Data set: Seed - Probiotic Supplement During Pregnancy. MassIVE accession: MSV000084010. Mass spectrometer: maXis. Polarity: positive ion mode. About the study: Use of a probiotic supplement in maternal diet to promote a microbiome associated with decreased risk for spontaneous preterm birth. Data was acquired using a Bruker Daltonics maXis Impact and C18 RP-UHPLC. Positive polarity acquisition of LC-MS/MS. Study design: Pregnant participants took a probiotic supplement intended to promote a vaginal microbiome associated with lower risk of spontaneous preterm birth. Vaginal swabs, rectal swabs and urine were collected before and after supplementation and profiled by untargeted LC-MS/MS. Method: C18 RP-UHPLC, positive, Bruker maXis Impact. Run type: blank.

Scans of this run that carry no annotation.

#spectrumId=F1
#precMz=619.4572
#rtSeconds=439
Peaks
(478.0012, 1)
(540.0223, 2)
(619.4572, 100)
$$$$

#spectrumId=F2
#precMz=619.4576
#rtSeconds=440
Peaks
(540.0220, 1)
(619.4574, 100)
$$$$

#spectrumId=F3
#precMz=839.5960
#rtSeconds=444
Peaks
(837.5783, 1)
(839.5958, 100)
$$$$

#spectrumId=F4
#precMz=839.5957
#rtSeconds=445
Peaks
(837.5804, 1)
(839.5953, 100)
$$$$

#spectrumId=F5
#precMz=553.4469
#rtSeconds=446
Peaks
(85.1026, 20)
(89.0620, 73)
(117.0941, 9)
(133.0888, 100)
(134.0892, 7)
(177.1171, 38)
(183.2166, 7)
(371.2383, 11)
(377.2229, 6)
(487.3697, 6)
(519.3462, 16)
(519.8477, 20)
(550.3443, 9)
(551.3717, 11)
$$$$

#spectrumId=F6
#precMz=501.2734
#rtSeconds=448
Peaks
(215.0491, 21)
(343.1361, 7)
(345.1494, 5)
(371.1361, 15)
(399.2015, 11)
(401.2148, 6)
(427.1986, 11)
(443.3466, 14)
(445.2099, 33)
(446.2095, 4)
(498.3368, 8)
(498.8362, 4)
(499.3715, 10)
(501.2724, 100)
$$$$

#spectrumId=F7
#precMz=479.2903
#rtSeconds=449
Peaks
(133.0891, 4)
(137.0029, 48)
(147.0219, 6)
(173.0045, 5)
(191.0133, 19)
(200.9986, 10)
(219.0105, 100)
(220.0133, 9)
(237.0205, 6)
(275.0760, 6)
(293.0849, 6)
(349.1508, 7)
(476.3220, 9)
(477.3337, 21)
$$$$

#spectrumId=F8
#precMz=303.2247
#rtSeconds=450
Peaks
(71.0149, 32)
(89.0255, 100)
(90.0276, 3)
(99.0099, 5)
(117.0233, 4)
(145.0873, 11)
$$$$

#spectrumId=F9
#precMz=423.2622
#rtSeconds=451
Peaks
(134.9871, 23)
(152.9982, 27)
(162.9828, 39)
(180.9938, 100)
(181.9972, 5)
(199.0049, 6)
(237.0577, 4)
$$$$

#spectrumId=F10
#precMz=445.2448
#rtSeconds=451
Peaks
(159.0217, 4)
(179.0718, 20)
(259.0407, 19)
(277.0524, 3)
(287.1096, 5)
(315.1048, 23)
(316.1086, 3)
(333.1159, 12)
(343.1736, 6)
(371.1691, 5)
(389.1804, 27)
(390.1831, 5)
(443.3464, 100)
(445.2443, 57)
$$$$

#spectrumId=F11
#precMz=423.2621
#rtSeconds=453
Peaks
(89.0620, 2)
(134.9870, 23)
(152.9982, 31)
(162.9826, 38)
(180.9935, 100)
(181.9973, 5)
(199.0048, 7)
(237.0573, 4)
$$$$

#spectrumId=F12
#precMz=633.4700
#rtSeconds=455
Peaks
(575.4282, 1)
(631.4380, 1)
(633.4697, 100)
$$$$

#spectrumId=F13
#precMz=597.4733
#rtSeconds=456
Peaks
(87.0470, 6)
(89.0620, 33)
(133.0885, 48)
(177.1153, 24)
(183.2133, 6)
(261.1177, 9)
(311.2625, 7)
(375.1515, 24)
(376.1583, 5)
(473.2285, 14)
(474.2279, 6)
(531.4091, 8)
(595.2672, 100)
(595.3932, 6)
$$$$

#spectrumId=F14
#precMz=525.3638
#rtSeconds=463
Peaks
(89.0631, 1)
(133.0872, 4)
(147.1165, 1)
(327.2082, 1)
(413.2920, 1)
(522.3532, 1)
(522.8546, 1)
(523.3495, 1)
(525.3636, 100)
$$$$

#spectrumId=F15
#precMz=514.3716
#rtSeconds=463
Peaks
(111.0824, 26)
(117.0933, 34)
(331.2146, 38)
(389.2566, 45)
(409.1978, 25)
(447.3019, 38)
(457.3662, 26)
(505.3573, 27)
(511.2643, 35)
(511.3487, 100)
(511.8515, 74)
(512.2635, 32)
(512.3522, 77)
(514.3666, 39)
$$$$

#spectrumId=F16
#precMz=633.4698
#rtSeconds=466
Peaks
(261.1157, 3)
(262.1171, 2)
(410.1411, 3)
(508.2108, 2)
(541.3076, 1)
(630.2539, 8)
(631.2546, 4)
(631.4330, 44)
(633.4693, 100)
$$$$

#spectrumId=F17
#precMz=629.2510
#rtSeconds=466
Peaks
(261.1145, 25)
(262.1197, 4)
(287.0990, 5)
(409.1364, 24)
(410.1372, 4)
(507.2123, 14)
(508.2161, 4)
(626.0242, 2)
(626.3534, 5)
(626.6891, 2)
(627.0169, 3)
(627.4217, 3)
(627.4631, 3)
(629.2494, 100)
$$$$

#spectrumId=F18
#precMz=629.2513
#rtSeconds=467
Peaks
(189.0204, 3)
(243.1032, 2)
(261.1155, 35)
(262.1182, 4)
(287.0929, 3)
(385.1729, 1)
(409.1360, 27)
(410.1401, 6)
(507.2093, 11)
(508.2163, 3)
(626.3530, 5)
(626.6849, 2)
(627.3848, 3)
(629.2516, 100)
$$$$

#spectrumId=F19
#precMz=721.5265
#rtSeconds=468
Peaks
(123.1179, 1)
(184.0773, 1)
(355.2874, 1)
(407.1900, 2)
(718.4753, 2)
(719.4482, 2)
(719.5075, 2)
(721.5261, 100)
$$$$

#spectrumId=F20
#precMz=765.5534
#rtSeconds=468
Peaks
(311.2643, 1)
(337.1127, 5)
(367.2211, 1)
(449.2710, 2)
(531.2849, 1)
(761.9965, 2)
(762.4721, 2)
(762.5187, 3)
(762.9841, 1)
(763.4182, 1)
(763.5421, 3)
(765.5520, 100)
$$$$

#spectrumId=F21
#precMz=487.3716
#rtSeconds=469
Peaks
(263.0538, 25)
(264.0604, 5)
(319.1171, 44)
(320.1210, 13)
(337.1281, 2)
(375.1811, 61)
(376.1832, 17)
(431.2442, 9)
(432.2487, 2)
(485.1259, 10)
(485.3500, 15)
(487.3717, 100)
$$$$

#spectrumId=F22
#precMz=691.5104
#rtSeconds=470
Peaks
(87.0457, 1)
(530.3696, 1)
(631.4219, 1)
(670.0389, 2)
(670.3974, 1)
(688.4599, 1)
(689.4956, 4)
(689.9520, 2)
(691.5105, 100)
$$$$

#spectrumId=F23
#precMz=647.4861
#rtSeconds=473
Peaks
(133.0856, 1)
(191.1096, 1)
(277.1873, 1)
(337.1148, 7)
(338.1163, 1)
(644.4604, 1)
(645.4081, 3)
(645.4678, 3)
(645.8912, 1)
(647.4864, 100)
$$$$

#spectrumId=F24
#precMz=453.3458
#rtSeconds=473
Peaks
(163.1146, 2)
(205.1614, 6)
(233.1580, 6)
(395.2120, 9)
(396.2137, 2)
(435.3370, 3)
(436.3308, 2)
(451.2768, 100)
(453.3439, 5)
$$$$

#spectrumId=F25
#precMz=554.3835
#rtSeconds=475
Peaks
(551.3151, 1)
(551.3623, 1)
(551.6462, 1)
(552.3722, 1)
(554.3841, 100)
$$$$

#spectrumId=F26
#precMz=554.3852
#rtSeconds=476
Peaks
(517.3440, 1)
(551.3814, 1)
(551.6447, 1)
(551.8774, 1)
(552.3708, 1)
(554.3843, 100)
$$$$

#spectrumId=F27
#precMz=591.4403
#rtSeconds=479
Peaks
(411.3716, 100)
(412.3750, 33)
(413.3789, 5)
(429.3807, 4)
(589.4424, 21)
$$$$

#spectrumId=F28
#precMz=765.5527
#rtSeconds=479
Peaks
(762.5567, 1)
(763.4893, 1)
(765.5526, 100)
$$$$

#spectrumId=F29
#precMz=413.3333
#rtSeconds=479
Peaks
(81.0692, 3)
(107.0520, 3)
(119.0828, 3)
(133.1041, 4)
(157.1026, 3)
(161.1328, 3)
(295.2055, 4)
(331.2228, 5)
(411.3683, 26)
(413.3329, 100)
$$$$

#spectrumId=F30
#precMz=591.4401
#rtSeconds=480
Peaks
(81.0714, 2)
(411.3710, 100)
(412.3746, 32)
(413.3782, 7)
(429.3814, 4)
(589.4429, 16)
$$$$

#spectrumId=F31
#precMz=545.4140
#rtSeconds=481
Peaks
(115.0777, 1)
(117.0922, 1)
(175.1349, 1)
(233.1758, 1)
(371.2462, 2)
(389.2589, 2)
(401.2396, 1)
(447.3021, 2)
(448.3131, 1)
(487.3563, 1)
(505.3422, 2)
(507.3250, 1)
(543.3696, 2)
(545.4141, 100)
$$$$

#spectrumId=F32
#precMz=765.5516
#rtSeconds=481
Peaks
(184.0792, 3)
(227.1353, 3)
(449.3112, 38)
(450.3137, 16)
(451.3166, 4)
(729.9155, 5)
(762.5125, 7)
(763.4317, 7)
(763.5224, 8)
(765.5535, 100)
$$$$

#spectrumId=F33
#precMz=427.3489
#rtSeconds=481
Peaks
(273.2276, 5)
(381.3221, 15)
(382.3268, 4)
(425.2537, 3)
(427.3475, 100)
$$$$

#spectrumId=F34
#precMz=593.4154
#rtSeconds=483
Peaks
(89.0575, 3)
(163.1500, 3)
(173.1384, 3)
(395.3810, 6)
(411.3693, 24)
(412.3742, 8)
(413.3795, 3)
(589.4421, 5)
(590.4455, 67)
(590.8953, 8)
(591.3293, 10)
(591.4112, 19)
(591.4427, 25)
(593.4180, 100)
$$$$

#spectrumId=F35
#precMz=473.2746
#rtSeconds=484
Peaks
(147.1209, 13)
(161.1337, 14)
(179.0697, 8)
(191.1838, 9)
(251.0503, 9)
(307.1148, 20)
(315.1059, 11)
(333.1159, 7)
(363.1798, 9)
(389.1790, 15)
(411.3298, 9)
(471.3413, 90)
(471.3737, 100)
(473.2740, 11)
$$$$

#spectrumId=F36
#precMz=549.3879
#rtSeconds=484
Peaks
(337.1127, 3)
(453.3810, 2)
(526.8293, 2)
(546.4181, 21)
(547.3668, 21)
(547.4180, 11)
(549.3882, 100)
$$$$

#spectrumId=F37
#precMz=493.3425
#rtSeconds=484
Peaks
(123.1187, 5)
(207.0643, 6)
(337.1252, 7)
(383.1443, 5)
(439.2047, 11)
(491.3382, 26)
(493.3395, 100)
$$$$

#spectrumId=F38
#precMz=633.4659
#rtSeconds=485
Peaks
(335.1839, 2)
(630.4395, 3)
(631.4343, 54)
(633.4664, 100)
$$$$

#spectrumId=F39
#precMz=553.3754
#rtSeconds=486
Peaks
(311.3011, 2)
(515.3438, 6)
(550.3359, 2)
(550.3918, 15)
(550.6368, 15)
(551.3000, 2)
(551.3921, 6)
(551.6428, 4)
(553.3762, 100)
$$$$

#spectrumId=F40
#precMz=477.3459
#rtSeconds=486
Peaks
(149.1367, 6)
(307.1121, 7)
(363.1834, 9)
(474.2812, 7)
(475.2830, 5)
(477.3454, 100)
$$$$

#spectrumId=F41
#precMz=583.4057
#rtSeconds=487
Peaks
(580.3939, 2)
(580.9016, 2)
(581.3224, 1)
(581.3880, 2)
(581.4171, 2)
(583.4038, 100)
$$$$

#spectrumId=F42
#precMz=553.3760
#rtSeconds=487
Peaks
(89.0599, 4)
(550.3893, 8)
(550.6443, 16)
(551.3290, 7)
(551.3925, 8)
(551.6464, 8)
(553.3763, 100)
$$$$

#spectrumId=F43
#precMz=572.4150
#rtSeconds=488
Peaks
(117.0915, 65)
(175.1356, 77)
(233.1769, 61)
(313.2048, 43)
(337.1153, 47)
(368.3676, 50)
(369.3606, 39)
(447.3000, 61)
(487.3352, 54)
(563.3843, 37)
(569.3495, 48)
(569.4103, 100)
(569.8705, 57)
(570.4014, 67)
$$$$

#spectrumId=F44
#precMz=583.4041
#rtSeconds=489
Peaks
(580.4084, 1)
(580.8988, 1)
(581.3078, 2)
(581.3671, 1)
(581.4008, 1)
(583.4044, 100)
$$$$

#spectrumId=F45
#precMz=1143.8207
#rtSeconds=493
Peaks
(1141.7108, 2)
(1141.8206, 1)
(1143.8225, 100)
$$$$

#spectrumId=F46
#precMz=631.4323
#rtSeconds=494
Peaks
(133.0991, 5)
(629.3918, 8)
(629.4729, 37)
(631.4304, 100)
$$$$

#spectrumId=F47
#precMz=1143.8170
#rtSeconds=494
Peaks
(601.3267, 4)
(1141.5889, 2)
(1141.7887, 5)
(1143.8228, 100)
$$$$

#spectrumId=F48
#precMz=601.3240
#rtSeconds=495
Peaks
(179.0711, 14)
(259.0387, 16)
(315.1031, 41)
(316.1067, 6)
(443.1898, 4)
(471.1843, 11)
(499.2542, 13)
(500.2570, 3)
(501.2688, 4)
(527.2495, 15)
(528.2522, 5)
(545.2599, 15)
(546.2642, 4)
(601.3233, 100)
$$$$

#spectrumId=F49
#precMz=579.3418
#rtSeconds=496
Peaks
(162.9818, 9)
(180.9926, 54)
(199.0042, 4)
(216.9936, 13)
(219.0088, 9)
(235.0042, 30)
(237.0564, 10)
(244.9891, 21)
(263.0000, 100)
(264.0032, 10)
(319.0638, 16)
(375.1274, 5)
(393.1364, 5)
(449.2014, 7)
$$$$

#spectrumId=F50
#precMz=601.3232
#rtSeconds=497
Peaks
(179.0706, 17)
(259.0390, 21)
(315.1025, 47)
(316.1058, 6)
(443.1896, 6)
(471.1844, 11)
(499.2524, 16)
(500.2576, 5)
(501.2677, 5)
(527.2480, 19)
(528.2518, 6)
(545.2593, 17)
(546.2634, 5)
(601.3229, 100)
$$$$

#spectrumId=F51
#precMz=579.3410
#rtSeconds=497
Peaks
(152.9971, 4)
(162.9811, 10)
(180.9924, 56)
(199.0030, 5)
(216.9935, 13)
(219.0081, 9)
(235.0040, 31)
(237.0559, 10)
(244.9894, 19)
(262.9993, 100)
(264.0021, 9)
(319.0633, 14)
(375.1268, 5)
(449.2005, 5)
$$$$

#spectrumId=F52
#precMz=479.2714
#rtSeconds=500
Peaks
(123.0820, 5)
(367.1418, 11)
(368.1476, 5)
(423.2054, 53)
(424.2097, 13)
(463.3306, 5)
(477.2910, 5)
(477.3355, 6)
(477.4422, 5)
(479.2697, 100)
$$$$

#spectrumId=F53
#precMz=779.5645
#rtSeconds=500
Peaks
(107.0862, 3)
(337.1086, 4)
(775.9943, 3)
(776.5084, 5)
(776.5544, 6)
(777.5487, 5)
(777.9810, 2)
(779.5662, 100)
$$$$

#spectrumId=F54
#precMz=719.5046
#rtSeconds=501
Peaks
(157.1023, 4)
(715.9602, 3)
(716.4159, 5)
(716.4875, 15)
(716.9775, 11)
(717.5246, 20)
(717.9633, 6)
(719.5078, 100)
$$$$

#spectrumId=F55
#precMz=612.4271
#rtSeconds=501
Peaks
(269.1384, 1)
(317.1808, 3)
(609.3480, 2)
(609.4171, 4)
(609.8561, 2)
(609.9290, 1)
(610.3687, 1)
(610.4146, 1)
(612.4252, 100)
$$$$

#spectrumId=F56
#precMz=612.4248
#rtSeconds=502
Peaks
(173.1358, 1)
(283.2672, 1)
(317.1785, 2)
(609.3555, 1)
(609.4098, 1)
(609.8605, 1)
(609.9174, 1)
(610.4172, 1)
(610.8671, 1)
(612.4255, 100)
$$$$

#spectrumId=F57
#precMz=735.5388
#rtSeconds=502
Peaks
(337.1065, 4)
(732.5089, 3)
(732.5435, 4)
(733.5152, 6)
(735.5402, 100)
$$$$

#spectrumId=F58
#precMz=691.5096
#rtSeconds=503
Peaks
(133.0897, 1)
(247.0708, 1)
(337.1147, 1)
(688.4538, 1)
(688.9553, 1)
(689.3676, 1)
(689.4272, 1)
(689.4928, 2)
(691.5103, 100)
$$$$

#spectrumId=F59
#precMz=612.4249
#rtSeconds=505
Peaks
(317.1750, 1)
(609.3503, 1)
(609.4187, 1)
(610.3622, 1)
(610.4127, 1)
(612.4251, 100)
$$$$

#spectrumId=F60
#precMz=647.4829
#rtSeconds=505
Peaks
(140.0693, 1)
(310.1669, 3)
(337.1099, 10)
(505.2992, 1)
(612.4202, 3)
(612.9214, 2)
(644.4678, 3)
(645.4498, 5)
(647.4834, 100)
$$$$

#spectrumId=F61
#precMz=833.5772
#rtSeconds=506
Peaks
(451.3239, 3)
(829.5427, 2)
(830.5474, 4)
(830.5955, 4)
(831.5012, 5)
(831.5718, 7)
(831.9741, 5)
(832.0284, 2)
(833.5770, 100)
$$$$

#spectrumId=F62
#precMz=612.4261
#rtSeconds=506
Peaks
(129.0177, 2)
(203.0193, 2)
(315.1039, 1)
(317.1792, 1)
(433.3555, 1)
(609.3560, 1)
(609.4217, 1)
(610.3612, 1)
(612.4252, 100)
$$$$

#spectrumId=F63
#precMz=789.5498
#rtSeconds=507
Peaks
(184.0772, 1)
(337.1049, 1)
(365.1471, 3)
(449.2563, 1)
(475.3311, 1)
(476.3336, 1)
(551.3245, 1)
(786.5142, 1)
(787.4210, 1)
(787.4576, 1)
(787.5176, 2)
(787.5853, 2)
(787.9389, 1)
(789.5486, 100)
$$$$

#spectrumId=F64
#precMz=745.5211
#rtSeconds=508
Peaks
(743.4180, 1)
(743.5184, 1)
(743.9201, 1)
(745.5226, 100)
$$$$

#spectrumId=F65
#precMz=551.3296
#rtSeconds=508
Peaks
(421.1876, 2)
(449.2589, 9)
(450.2632, 4)
(451.2751, 5)
(452.2765, 1)
(477.2553, 14)
(478.2586, 5)
(495.2664, 4)
(496.2684, 1)
(497.2692, 1)
(519.3209, 2)
(549.3183, 4)
(549.3867, 1)
(551.3297, 100)
$$$$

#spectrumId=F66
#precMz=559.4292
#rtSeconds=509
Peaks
(309.2831, 3)
(519.3202, 4)
(520.3158, 2)
(557.4072, 4)
(559.4283, 100)
$$$$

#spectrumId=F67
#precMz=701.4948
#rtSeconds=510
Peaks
(438.2999, 1)
(467.3166, 1)
(698.4850, 1)
(699.4073, 1)
(699.5022, 1)
(701.4948, 100)
$$$$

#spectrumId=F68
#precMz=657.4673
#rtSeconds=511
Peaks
(611.4192, 2)
(611.9109, 1)
(655.3660, 1)
(655.4772, 1)
(657.4682, 100)
$$$$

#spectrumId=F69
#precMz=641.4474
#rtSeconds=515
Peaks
(283.2643, 1)
(305.1634, 1)
(311.3029, 1)
(325.2016, 1)
(337.1068, 1)
(638.4291, 1)
(639.4048, 1)
(639.4558, 2)
(639.9322, 1)
(641.4450, 100)
$$$$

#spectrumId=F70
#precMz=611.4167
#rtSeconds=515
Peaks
(283.2661, 2)
(317.1831, 6)
(526.3528, 3)
(561.3721, 3)
(561.8741, 3)
(608.4062, 4)
(609.3530, 7)
(609.4246, 11)
(609.4815, 3)
(609.8549, 3)
(611.4139, 100)
$$$$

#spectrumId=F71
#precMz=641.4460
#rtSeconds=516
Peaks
(449.2548, 1)
(639.4523, 1)
(641.4461, 100)
$$$$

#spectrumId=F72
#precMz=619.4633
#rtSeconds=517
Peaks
(117.0933, 7)
(317.1806, 8)
(331.9594, 10)
(351.9701, 8)
(393.9767, 24)
(413.9835, 10)
(415.9801, 15)
(455.9941, 18)
(476.0040, 22)
(477.9979, 38)
(540.0148, 100)
(541.0201, 12)
(558.0250, 33)
(617.4722, 14)
$$$$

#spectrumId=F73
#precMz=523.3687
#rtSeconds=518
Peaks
(483.3584, 2)
(521.3518, 7)
(523.3701, 100)
$$$$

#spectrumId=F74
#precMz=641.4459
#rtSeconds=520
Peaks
(640.4417, 1)
(640.9435, 1)
(641.4457, 100)
$$$$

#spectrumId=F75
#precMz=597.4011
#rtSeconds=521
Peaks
(261.1337, 3)
(574.3952, 11)
(574.8925, 4)
(595.3643, 6)
(597.4020, 100)
$$$$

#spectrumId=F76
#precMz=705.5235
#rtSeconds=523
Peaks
(140.0744, 10)
(158.0802, 8)
(176.0891, 9)
(365.1471, 10)
(524.4412, 7)
(540.4697, 13)
(542.4514, 93)
(543.4513, 21)
(651.3416, 5)
(702.4781, 11)
(703.4518, 13)
(703.5093, 18)
(705.5237, 100)
$$$$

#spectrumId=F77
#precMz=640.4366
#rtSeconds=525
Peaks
(283.2641, 1)
(317.1679, 1)
(325.2042, 1)
(337.1104, 1)
(387.2485, 1)
(612.4310, 1)
(637.4385, 2)
(637.5185, 1)
(637.9424, 1)
(638.4246, 1)
(638.5087, 1)
(638.8676, 1)
(640.4359, 100)
$$$$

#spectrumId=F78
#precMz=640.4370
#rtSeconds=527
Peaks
(283.2677, 1)
(311.3008, 1)
(317.1783, 2)
(325.1990, 2)
(331.2110, 1)
(337.1066, 1)
(590.3957, 1)
(590.9020, 1)
(637.4057, 1)
(638.3693, 2)
(638.4269, 2)
(638.6286, 1)
(640.4368, 100)
$$$$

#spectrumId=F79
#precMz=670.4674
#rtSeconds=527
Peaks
(311.3021, 1)
(640.4385, 1)
(667.0867, 1)
(667.4050, 1)
(667.4492, 1)
(667.4896, 2)
(667.5243, 3)
(667.9001, 1)
(668.3933, 1)
(668.5346, 1)
(670.4667, 100)
$$$$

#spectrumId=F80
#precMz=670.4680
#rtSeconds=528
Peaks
(325.2058, 1)
(667.3884, 1)
(667.5259, 2)
(668.4803, 1)
(668.5247, 1)
(670.4670, 100)
$$$$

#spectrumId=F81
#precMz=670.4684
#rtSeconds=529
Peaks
(667.5176, 1)
(670.4675, 100)
$$$$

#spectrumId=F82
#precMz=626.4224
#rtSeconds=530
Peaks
(456.9960, 2)
(477.0078, 2)
(479.0022, 4)
(540.0111, 3)
(541.0173, 13)
(559.0287, 5)
(603.4194, 7)
(603.9199, 5)
(604.4241, 3)
(622.0411, 2)
(623.0433, 100)
(623.4667, 3)
(624.0455, 28)
(626.4216, 92)
$$$$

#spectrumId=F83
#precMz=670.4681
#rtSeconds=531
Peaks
(407.2132, 1)
(670.4676, 100)
$$$$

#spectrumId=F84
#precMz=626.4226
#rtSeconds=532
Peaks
(456.9964, 3)
(477.9984, 3)
(478.9948, 5)
(540.0199, 3)
(541.0217, 8)
(542.0296, 3)
(559.0315, 4)
(603.4187, 4)
(603.9142, 6)
(623.0439, 84)
(623.3862, 4)
(623.4615, 3)
(624.0439, 25)
(626.4218, 100)
$$$$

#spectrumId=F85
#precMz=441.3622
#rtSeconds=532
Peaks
(137.1336, 6)
(200.1487, 5)
(425.3462, 10)
(439.3602, 7)
(441.3631, 100)
$$$$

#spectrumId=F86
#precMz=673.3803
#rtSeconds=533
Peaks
(669.9639, 2)
(670.4666, 100)
(670.9686, 81)
(671.4702, 34)
(673.3794, 3)
$$$$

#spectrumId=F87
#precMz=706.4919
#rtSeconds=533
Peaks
(117.0943, 6)
(365.1389, 12)
(366.1481, 4)
(585.4258, 4)
(670.4725, 19)
(670.9709, 16)
(671.4651, 6)
(703.4719, 6)
(703.5239, 9)
(704.5418, 5)
(706.4893, 100)
$$$$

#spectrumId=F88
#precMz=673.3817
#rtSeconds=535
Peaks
(407.2099, 5)
(669.9588, 13)
(670.4665, 100)
(670.9691, 75)
(671.4693, 32)
(673.3802, 8)
$$$$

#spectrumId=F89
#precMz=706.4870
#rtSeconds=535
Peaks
(337.1049, 5)
(365.1395, 18)
(366.1480, 4)
(669.4517, 3)
(670.4561, 6)
(670.9673, 5)
(671.4617, 7)
(703.4592, 4)
(703.5176, 8)
(704.4028, 4)
(704.4567, 4)
(704.5110, 8)
(706.4919, 100)
$$$$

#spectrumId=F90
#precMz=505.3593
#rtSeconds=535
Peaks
(184.8884, 3)
(461.3326, 7)
(502.8585, 3)
(503.3202, 3)
(505.3572, 100)
$$$$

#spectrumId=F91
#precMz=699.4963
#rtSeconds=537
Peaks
(233.1772, 3)
(349.1859, 4)
(401.2319, 4)
(409.2696, 4)
(459.3326, 5)
(467.3122, 5)
(496.3378, 5)
(696.0841, 3)
(696.4413, 6)
(696.9434, 3)
(697.4312, 3)
(697.4731, 5)
(697.9793, 5)
(699.4871, 100)
$$$$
